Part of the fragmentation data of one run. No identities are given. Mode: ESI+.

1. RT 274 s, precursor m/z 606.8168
116.0720 Th, 17; 213.0824 Th, 12; 229.1559 Th, 10; 230.1109 Th, 100; 245.1209 Th, 10; 257.1708 Th, 10; 313.2003 Th, 10; 344.1870 Th, 11; 365.2173 Th, 27; 563.3417 Th, 10.

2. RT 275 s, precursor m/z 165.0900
90.0626 Th, 7; 103.0573 Th, 11; 120.0813 Th, 31; 120.9756 Th, 13; 144.0003 Th, 13; 149.0532 Th, 14; 165.0899 Th, 100.

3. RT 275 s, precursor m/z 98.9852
98.9851 Th, 100; 99.0364 Th, 8; 99.0918 Th, 17.

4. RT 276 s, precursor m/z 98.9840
98.0582 Th, 9; 98.5127 Th, 17; 98.9828 Th, 100.

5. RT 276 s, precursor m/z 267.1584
95.0779 Th, 45; 117.0946 Th, 66; 187.1208 Th, 48; 195.0453 Th, 89; 213.0764 Th, 97; 219.0757 Th, 47; 228.0107 Th, 53; 249.2694 Th, 48; 251.1871 Th, 100; 251.2072 Th, 68.

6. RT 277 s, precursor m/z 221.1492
169.0022 Th, 5; 202.1245 Th, 13; 221.1530 Th, 100.

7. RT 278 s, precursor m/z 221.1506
116.0466 Th, 18; 125.0518 Th, 20; 180.1337 Th, 12; 184.0480 Th, 19; 221.1497 Th, 100.

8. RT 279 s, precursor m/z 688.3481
183.1459 Th, 33; 211.1404 Th, 33; 250.0642 Th, 17; 268.0749 Th, 18; 326.2083 Th, 49; 335.1502 Th, 100; 363.1333 Th, 26; 364.1400 Th, 22; 573.2787 Th, 46; 574.2854 Th, 23.

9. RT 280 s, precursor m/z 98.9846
98.9608 Th, 12; 98.9857 Th, 100; 99.0772 Th, 4; 99.2835 Th, 6.

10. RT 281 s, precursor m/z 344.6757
112.0775 Th, 32; 116.0727 Th, 52; 132.1018 Th, 26; 183.1541 Th, 60; 184.0981 Th, 29; 223.1584 Th, 31; 230.1592 Th, 30; 240.0768 Th, 53; 268.0790 Th, 26; 335.1432 Th, 100.

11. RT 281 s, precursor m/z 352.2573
86.0839 Th, 19; 110.0705 Th, 49; 156.0745 Th, 21; 177.0546 Th, 17; 227.1008 Th, 14; 243.0345 Th, 13; 267.9433 Th, 17; 310.1512 Th, 14; 336.1268 Th, 12; 352.2589 Th, 100.

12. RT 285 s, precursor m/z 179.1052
105.0470 Th, 2; 122.1004 Th, 10; 152.1015 Th, 11; 174.9868 Th, 7; 179.1069 Th, 100.

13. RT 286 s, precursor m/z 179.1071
154.0878 Th, 13; 161.0520 Th, 14; 179.1034 Th, 100.

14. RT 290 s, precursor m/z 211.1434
105.0310 Th, 6; 111.1169 Th, 7; 135.9516 Th, 6; 156.8702 Th, 4; 183.1462 Th, 6; 193.0661 Th, 6; 211.1466 Th, 100.

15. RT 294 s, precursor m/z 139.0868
92.0691 Th, 19; 96.0684 Th, 100; 110.0945 Th, 77; 120.0435 Th, 96; 121.0588 Th, 74.

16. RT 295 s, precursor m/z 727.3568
116.0736 Th, 32; 183.1482 Th, 45; 211.1434 Th, 38; 261.0758 Th, 33; 326.2090 Th, 64; 327.2092 Th, 48; 374.1586 Th, 100; 402.1534 Th, 64; 612.2863 Th, 34; 727.3549 Th, 47.

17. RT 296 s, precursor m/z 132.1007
85.9172 Th, 9; 86.0965 Th, 10; 90.9036 Th, 10; 132.0997 Th, 100.

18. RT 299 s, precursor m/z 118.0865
118.0565 Th, 15; 118.0874 Th, 100.

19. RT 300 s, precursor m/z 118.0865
118.0859 Th, 100; 118.1230 Th, 15.

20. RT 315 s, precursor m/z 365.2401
99.1159 Th, 84; 153.0271 Th, 64; 175.1414 Th, 79; 193.0829 Th, 79; 330.0958 Th, 73; 342.1723 Th, 86; 344.1114 Th, 77; 348.2177 Th, 68; 351.8885 Th, 80; 363.1256 Th, 100.

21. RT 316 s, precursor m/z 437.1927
101.0619 Th, 17; 123.0441 Th, 13; 207.1438 Th, 18; 224.1791 Th, 14; 229.1481 Th, 16; 237.1004 Th, 14; 270.1148 Th, 12; 277.0895 Th, 11; 376.9280 Th, 10; 437.1921 Th, 100.

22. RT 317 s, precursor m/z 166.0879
120.0818 Th, 100; 124.0889 Th, 21; 143.9863 Th, 17; 149.0586 Th, 15; 154.0044 Th, 27; 166.0855 Th, 84.

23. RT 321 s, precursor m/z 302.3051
131.0984 Th, 5; 150.0611 Th, 14; 155.0589 Th, 13; 243.1965 Th, 25; 249.0561 Th, 11; 249.1874 Th, 19; 300.1772 Th, 12; 302.3010 Th, 100.

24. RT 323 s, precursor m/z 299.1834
116.0065 Th, 29; 208.1438 Th, 54; 225.2151 Th, 16; 229.0394 Th, 72; 239.2452 Th, 100; 240.2496 Th, 45; 257.2428 Th, 79; 279.2367 Th, 47; 280.2291 Th, 37; 297.2236 Th, 51.

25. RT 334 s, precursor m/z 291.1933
250.1193 Th, 94; 250.7929 Th, 94; 251.0013 Th, 100; 273.0226 Th, 75; 278.2818 Th, 45.

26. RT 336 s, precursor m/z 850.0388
175.9699 Th, 19; 237.9640 Th, 23; 248.9243 Th, 22; 511.1497 Th, 18; 568.3093 Th, 21; 675.9503 Th, 18; 681.5712 Th, 18; 807.8410 Th, 18; 808.0057 Th, 100; 850.0468 Th, 28.

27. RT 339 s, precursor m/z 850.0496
311.7907 Th, 18; 436.6649 Th, 20; 450.2347 Th, 21; 482.0026 Th, 23; 576.3404 Th, 21; 675.9728 Th, 33; 807.9220 Th, 37; 807.9972 Th, 100; 808.9994 Th, 22; 812.4094 Th, 18.

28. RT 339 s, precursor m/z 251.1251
133.0570 Th, 25; 149.0000 Th, 19; 152.9778 Th, 22; 167.0698 Th, 15; 188.1399 Th, 6; 205.1127 Th, 19; 251.1262 Th, 100.

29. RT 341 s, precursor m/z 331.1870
112.0914 Th, 20; 236.0392 Th, 11; 255.2261 Th, 9; 277.2223 Th, 13; 284.9473 Th, 11; 296.2233 Th, 12; 315.2384 Th, 13; 329.1937 Th, 16; 329.2383 Th, 16; 331.1866 Th, 100.

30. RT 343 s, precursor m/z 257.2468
103.0766 Th, 14; 130.0954 Th, 15; 133.0650 Th, 25; 163.0888 Th, 16; 182.1615 Th, 14; 198.1214 Th, 18; 217.1344 Th, 14; 220.1857 Th, 21; 238.2092 Th, 15; 257.2434 Th, 100.

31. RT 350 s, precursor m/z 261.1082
121.1019 Th, 16; 177.0412 Th, 9; 181.1187 Th, 29; 237.1263 Th, 18; 237.9873 Th, 13; 261.1082 Th, 100.

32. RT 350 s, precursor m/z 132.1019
86.0952 Th, 62; 91.9293 Th, 9; 121.9648 Th, 18; 123.9636 Th, 9; 132.0999 Th, 100.

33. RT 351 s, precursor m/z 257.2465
97.0978 Th, 83; 117.0906 Th, 94; 123.1156 Th, 73; 128.0711 Th, 77; 138.1372 Th, 90; 144.0620 Th, 84; 195.1806 Th, 69; 197.0647 Th, 100; 197.1360 Th, 74; 240.8948 Th, 93.

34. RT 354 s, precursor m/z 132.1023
86.0925 Th, 15; 103.9544 Th, 6; 115.0911 Th, 12; 121.9616 Th, 13; 132.0999 Th, 100.

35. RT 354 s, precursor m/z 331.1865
129.1064 Th, 12; 137.1490 Th, 10; 165.1632 Th, 9; 207.1002 Th, 12; 253.1941 Th, 10; 257.0927 Th, 9; 274.1469 Th, 9; 291.1595 Th, 8; 308.0597 Th, 14; 331.1826 Th, 100.

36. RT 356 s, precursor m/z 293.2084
151.0887 Th, 17; 220.1490 Th, 13; 264.2063 Th, 11; 293.2061 Th, 100.

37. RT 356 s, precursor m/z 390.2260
216.1162 Th, 12; 224.9491 Th, 10; 245.1299 Th, 14; 303.1068 Th, 11; 327.1909 Th, 16; 327.2188 Th, 9; 331.1866 Th, 100; 332.1831 Th, 18; 345.3036 Th, 11; 351.1226 Th, 12.

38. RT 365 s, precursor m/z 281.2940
80.9450 Th, 3; 121.0988 Th, 3; 149.0180 Th, 1; 195.1060 Th, 3; 195.9857 Th, 4; 224.8701 Th, 3; 242.2684 Th, 3; 254.0431 Th, 3; 258.0564 Th, 4; 281.2959 Th, 100.

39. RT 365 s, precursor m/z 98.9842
98.9838 Th, 100.

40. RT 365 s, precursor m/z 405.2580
83.0816 Th, 13; 109.0974 Th, 14; 141.1652 Th, 12; 199.1441 Th, 9; 266.0768 Th, 10; 278.8629 Th, 10; 301.0482 Th, 12; 301.1161 Th, 34; 358.1460 Th, 18; 405.2606 Th, 100.

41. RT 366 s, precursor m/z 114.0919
113.0679 Th, 100; 114.0869 Th, 75; 114.1322 Th, 75.

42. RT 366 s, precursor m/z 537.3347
223.1339 Th, 13; 293.0363 Th, 7; 295.0950 Th, 6; 298.0500 Th, 15; 316.1616 Th, 10; 446.3793 Th, 7; 486.9036 Th, 9; 514.1033 Th, 6; 534.4244 Th, 8; 537.3419 Th, 100.

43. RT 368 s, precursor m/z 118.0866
118.0388 Th, 9; 118.0859 Th, 100; 118.1222 Th, 16.

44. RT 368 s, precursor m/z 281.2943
95.0756 Th, 8; 124.1253 Th, 12; 152.9740 Th, 4; 212.0291 Th, 12; 221.1960 Th, 9; 223.0906 Th, 8; 236.0435 Th, 16; 247.0614 Th, 9; 269.0446 Th, 10; 281.2946 Th, 100.

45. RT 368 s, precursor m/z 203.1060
161.0979 Th, 100; 203.1080 Th, 47.

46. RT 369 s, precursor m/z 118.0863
117.9628 Th, 13; 118.0500 Th, 15; 118.0861 Th, 100; 118.1173 Th, 15; 118.1557 Th, 3.

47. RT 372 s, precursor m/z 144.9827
103.9584 Th, 10; 118.0563 Th, 8; 121.9664 Th, 100; 122.0189 Th, 10; 122.9746 Th, 4; 123.9659 Th, 9; 131.9461 Th, 8; 131.9618 Th, 19; 144.9810 Th, 97.

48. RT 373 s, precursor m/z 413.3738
84.0855 Th, 8; 129.1002 Th, 5; 130.0896 Th, 12; 159.0682 Th, 6; 221.0266 Th, 5; 243.1377 Th, 4; 261.0217 Th, 5; 313.1957 Th, 7; 333.2054 Th, 7; 413.3757 Th, 100.

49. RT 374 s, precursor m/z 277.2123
83.0770 Th, 18; 145.1233 Th, 6; 189.0778 Th, 9; 227.1205 Th, 9; 254.0664 Th, 5; 256.0655 Th, 11; 257.2508 Th, 8; 259.1604 Th, 17; 266.9016 Th, 12; 277.2119 Th, 100.

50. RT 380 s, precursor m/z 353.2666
86.0948 Th, 70; 97.0464 Th, 77; 165.1697 Th, 100; 211.1418 Th, 80; 230.1492 Th, 50; 252.0476 Th, 74; 313.2942 Th, 76; 332.3140 Th, 70; 349.3134 Th, 69; 351.2126 Th, 47.

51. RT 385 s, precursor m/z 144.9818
103.9565 Th, 8; 121.9665 Th, 100; 122.0218 Th, 4; 123.9674 Th, 4; 131.9598 Th, 13; 132.9577 Th, 4; 144.9801 Th, 78.

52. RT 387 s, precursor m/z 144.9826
103.9588 Th, 16; 104.9572 Th, 12; 121.9662 Th, 100; 123.9711 Th, 8; 125.9477 Th, 12; 131.9642 Th, 13; 144.9859 Th, 59.

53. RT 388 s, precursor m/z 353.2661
98.9517 Th, 10; 164.9190 Th, 11; 213.1328 Th, 10; 227.1348 Th, 13; 240.8433 Th, 9; 283.8788 Th, 9; 290.9851 Th, 11; 332.3078 Th, 11; 351.2545 Th, 10; 353.2673 Th, 100.

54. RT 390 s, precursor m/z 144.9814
121.9296 Th, 6; 121.9667 Th, 97; 131.9640 Th, 23; 144.9833 Th, 100.

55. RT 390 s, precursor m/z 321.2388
319.2056 Th, 5; 321.2390 Th, 100.

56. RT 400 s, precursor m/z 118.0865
75.1805 Th, 5; 118.0845 Th, 100.

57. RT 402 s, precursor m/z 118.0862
118.0856 Th, 100; 118.1274 Th, 11.

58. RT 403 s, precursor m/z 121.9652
105.0695 Th, 27; 112.9580 Th, 13; 121.9654 Th, 100.

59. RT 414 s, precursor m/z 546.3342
166.0909 Th, 7; 263.0446 Th, 33; 319.1106 Th, 20; 375.1706 Th, 70; 376.1733 Th, 16; 431.2411 Th, 32; 432.2306 Th, 13; 487.2968 Th, 100; 488.3031 Th, 32; 509.2769 Th, 10.

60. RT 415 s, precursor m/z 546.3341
263.0459 Th, 52; 264.0247 Th, 17; 319.1014 Th, 68; 320.1125 Th, 21; 375.1678 Th, 94; 376.1776 Th, 23; 431.2307 Th, 41; 487.2910 Th, 100; 488.2994 Th, 57; 489.3114 Th, 20.

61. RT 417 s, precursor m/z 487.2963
133.0937 Th, 11; 171.0971 Th, 20; 229.9203 Th, 14; 263.0474 Th, 32; 319.0898 Th, 36; 375.1692 Th, 84; 431.2328 Th, 100; 432.2374 Th, 32; 433.2255 Th, 13; 485.2977 Th, 13.

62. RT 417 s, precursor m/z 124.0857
102.9522 Th, 19; 124.0876 Th, 100.

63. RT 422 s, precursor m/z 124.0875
115.9515 Th, 9; 124.0861 Th, 100.

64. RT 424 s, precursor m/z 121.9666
103.9560 Th, 12; 105.0577 Th, 18; 105.0717 Th, 16; 121.9679 Th, 100.

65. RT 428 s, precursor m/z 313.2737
81.0718 Th, 47; 169.0487 Th, 54; 237.1092 Th, 53; 253.0484 Th, 33; 256.2708 Th, 32; 257.2498 Th, 100; 267.2786 Th, 23; 295.3175 Th, 21; 299.2458 Th, 24; 311.1399 Th, 25.

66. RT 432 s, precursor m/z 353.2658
86.0961 Th, 2; 238.9485 Th, 5; 306.1062 Th, 5; 314.2946 Th, 3; 330.2887 Th, 4; 331.3003 Th, 7; 332.3026 Th, 6; 353.2656 Th, 100.

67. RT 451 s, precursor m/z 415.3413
83.0813 Th, 24; 130.0500 Th, 16; 151.1507 Th, 28; 167.1735 Th, 16; 237.0704 Th, 9; 300.2614 Th, 12; 354.9972 Th, 6; 368.9688 Th, 7; 413.3882 Th, 11; 415.3403 Th, 100.

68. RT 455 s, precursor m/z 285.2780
111.0780 Th, 85; 164.9300 Th, 100; 181.9260 Th, 32; 201.1905 Th, 78; 239.2133 Th, 85; 259.9846 Th, 24; 268.2650 Th, 25.

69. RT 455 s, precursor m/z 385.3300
81.0671 Th, 21; 125.1301 Th, 16; 151.1526 Th, 27; 190.9026 Th, 17; 214.9848 Th, 16; 219.1057 Th, 16; 316.0826 Th, 23; 320.1589 Th, 26; 349.3235 Th, 16; 385.3329 Th, 100.

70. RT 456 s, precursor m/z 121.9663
79.0543 Th, 14; 121.9660 Th, 100.

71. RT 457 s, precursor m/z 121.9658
100.9497 Th, 7; 105.0734 Th, 5; 121.9670 Th, 100.

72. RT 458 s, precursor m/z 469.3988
107.0848 Th, 9; 112.0745 Th, 60; 116.0938 Th, 11; 175.1089 Th, 51; 176.1109 Th, 9; 391.3673 Th, 9; 409.3627 Th, 11; 417.3787 Th, 10; 451.3952 Th, 20; 469.3945 Th, 100.

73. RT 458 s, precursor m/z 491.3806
151.0826 Th, 7; 152.0492 Th, 4; 152.0691 Th, 11; 180.0656 Th, 6; 197.0861 Th, 12; 230.1390 Th, 5; 407.1405 Th, 5; 489.3202 Th, 4; 489.3899 Th, 8; 491.3775 Th, 100.

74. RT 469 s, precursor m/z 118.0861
102.0470 Th, 21; 118.0852 Th, 100.

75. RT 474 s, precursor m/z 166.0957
120.8659 Th, 5; 166.0953 Th, 100.

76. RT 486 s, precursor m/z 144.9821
103.9571 Th, 8; 121.9661 Th, 100; 123.9664 Th, 3; 131.9613 Th, 15; 144.9807 Th, 100.

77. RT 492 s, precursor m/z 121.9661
121.9664 Th, 100; 122.0677 Th, 12; 122.0952 Th, 19; 122.2346 Th, 4.

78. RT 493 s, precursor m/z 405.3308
179.0195 Th, 6; 180.9764 Th, 7; 184.8865 Th, 7; 298.0116 Th, 7; 301.3040 Th, 4; 331.3260 Th, 4; 385.3330 Th, 2; 388.3885 Th, 2; 389.1898 Th, 3; 405.3305 Th, 100.

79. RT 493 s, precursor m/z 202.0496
87.0320 Th, 13; 137.0956 Th, 9; 156.1050 Th, 10; 202.0499 Th, 100.

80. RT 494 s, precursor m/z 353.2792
121.0790 Th, 38; 138.0560 Th, 62; 167.1122 Th, 43; 180.8706 Th, 44; 222.0532 Th, 40; 230.1379 Th, 40; 235.1211 Th, 42; 281.1296 Th, 48; 293.1600 Th, 35; 331.2916 Th, 100.

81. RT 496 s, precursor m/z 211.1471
78.1103 Th, 24; 150.1261 Th, 76; 155.0445 Th, 83; 165.9879 Th, 61; 166.0600 Th, 85; 184.1502 Th, 100; 190.8815 Th, 39.

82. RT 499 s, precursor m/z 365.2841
107.9724 Th, 17; 149.9684 Th, 14; 192.8831 Th, 9; 196.0713 Th, 13; 207.0672 Th, 14; 242.8473 Th, 12; 249.0637 Th, 8; 299.2670 Th, 17; 363.3096 Th, 9; 365.2826 Th, 100.

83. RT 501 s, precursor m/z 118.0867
98.9378 Th, 15; 118.0861 Th, 100.

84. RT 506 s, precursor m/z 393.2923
113.1320 Th, 38; 121.0310 Th, 45; 149.0256 Th, 100; 195.1217 Th, 29; 266.1070 Th, 8; 279.1480 Th, 18; 335.3322 Th, 20; 391.2123 Th, 35; 391.3291 Th, 26.

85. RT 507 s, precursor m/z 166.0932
95.0841 Th, 71; 103.0541 Th, 16; 120.0840 Th, 76; 124.0817 Th, 100.

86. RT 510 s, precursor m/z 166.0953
85.0629 Th, 12; 120.0565 Th, 14; 122.0274 Th, 16; 138.0760 Th, 8; 166.0987 Th, 100.

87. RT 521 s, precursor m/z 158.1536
142.0426 Th, 15; 158.1569 Th, 100.

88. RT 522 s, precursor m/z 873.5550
117.0731 Th, 13; 314.2845 Th, 19; 335.1975 Th, 12; 553.1827 Th, 14; 617.3115 Th, 22; 656.4808 Th, 15; 686.4547 Th, 13; 715.4258 Th, 13; 871.6069 Th, 13; 873.5477 Th, 100.

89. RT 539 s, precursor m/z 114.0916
97.0640 Th, 11; 114.0907 Th, 100.

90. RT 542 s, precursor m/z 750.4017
333.0855 Th, 8; 473.1485 Th, 10; 505.2014 Th, 10; 693.3319 Th, 9; 695.3418 Th, 10; 695.3609 Th, 9; 709.3842 Th, 100; 710.3782 Th, 51; 711.3846 Th, 51; 712.3838 Th, 18.

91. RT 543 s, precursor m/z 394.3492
242.0847 Th, 100; 250.1604 Th, 65; 392.3720 Th, 68.

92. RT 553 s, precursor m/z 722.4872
383.1407 Th, 15; 439.2003 Th, 17; 495.2617 Th, 28; 551.3306 Th, 20; 552.3434 Th, 11; 607.3778 Th, 13; 608.3912 Th, 12; 663.4498 Th, 100; 664.4556 Th, 57; 665.4528 Th, 13.

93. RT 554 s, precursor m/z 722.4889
327.0716 Th, 22; 440.2031 Th, 17; 495.2609 Th, 57; 496.2668 Th, 23; 551.3203 Th, 33; 607.3963 Th, 34; 663.4540 Th, 100; 664.3853 Th, 16; 664.4432 Th, 42; 685.4375 Th, 20.

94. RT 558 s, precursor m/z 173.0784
172.0804 Th, 23; 172.1006 Th, 29; 173.0574 Th, 18; 173.0790 Th, 100; 173.1992 Th, 5.

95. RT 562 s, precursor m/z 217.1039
126.0585 Th, 23; 151.9357 Th, 14; 174.9483 Th, 24; 187.1114 Th, 15; 217.1062 Th, 100.

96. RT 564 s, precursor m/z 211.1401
99.0441 Th, 92; 114.0906 Th, 98; 177.0160 Th, 100; 183.1415 Th, 88; 195.0690 Th, 94.

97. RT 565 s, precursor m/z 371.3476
97.0589 Th, 100; 165.8709 Th, 30; 171.0814 Th, 98; 181.0809 Th, 72; 259.2493 Th, 70; 284.9998 Th, 95; 369.3475 Th, 35; 369.3932 Th, 50.

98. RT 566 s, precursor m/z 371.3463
95.0832 Th, 13; 111.0436 Th, 14; 124.0794 Th, 17; 130.0595 Th, 14; 201.1283 Th, 17; 266.9866 Th, 17; 285.0084 Th, 19; 311.2291 Th, 13; 369.1822 Th, 38; 371.3452 Th, 100.

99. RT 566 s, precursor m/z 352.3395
93.0311 Th, 3; 97.0999 Th, 3; 105.0794 Th, 3; 111.1078 Th, 3; 163.1097 Th, 3; 329.3221 Th, 87; 330.2696 Th, 5; 330.3261 Th, 18; 331.3358 Th, 5; 352.3377 Th, 100.

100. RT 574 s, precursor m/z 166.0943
121.0836 Th, 11; 123.0961 Th, 11; 124.0264 Th, 13; 124.0866 Th, 10; 131.0530 Th, 9; 166.0950 Th, 100.

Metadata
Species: Staphylococcus epidermidis
MS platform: maXis
Preparation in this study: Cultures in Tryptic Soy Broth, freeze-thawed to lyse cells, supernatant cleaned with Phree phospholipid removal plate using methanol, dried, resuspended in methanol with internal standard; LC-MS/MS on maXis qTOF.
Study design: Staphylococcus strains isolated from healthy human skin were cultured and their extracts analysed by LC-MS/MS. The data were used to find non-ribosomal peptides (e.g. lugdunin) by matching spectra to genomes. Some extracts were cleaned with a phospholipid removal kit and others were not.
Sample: setting: healthy human skin isolate; extract: methanol; material: bacterial culture supernatant extract; medium: Tryptic Soy Broth
Dataset: Staphylococcus healthy skin isolates
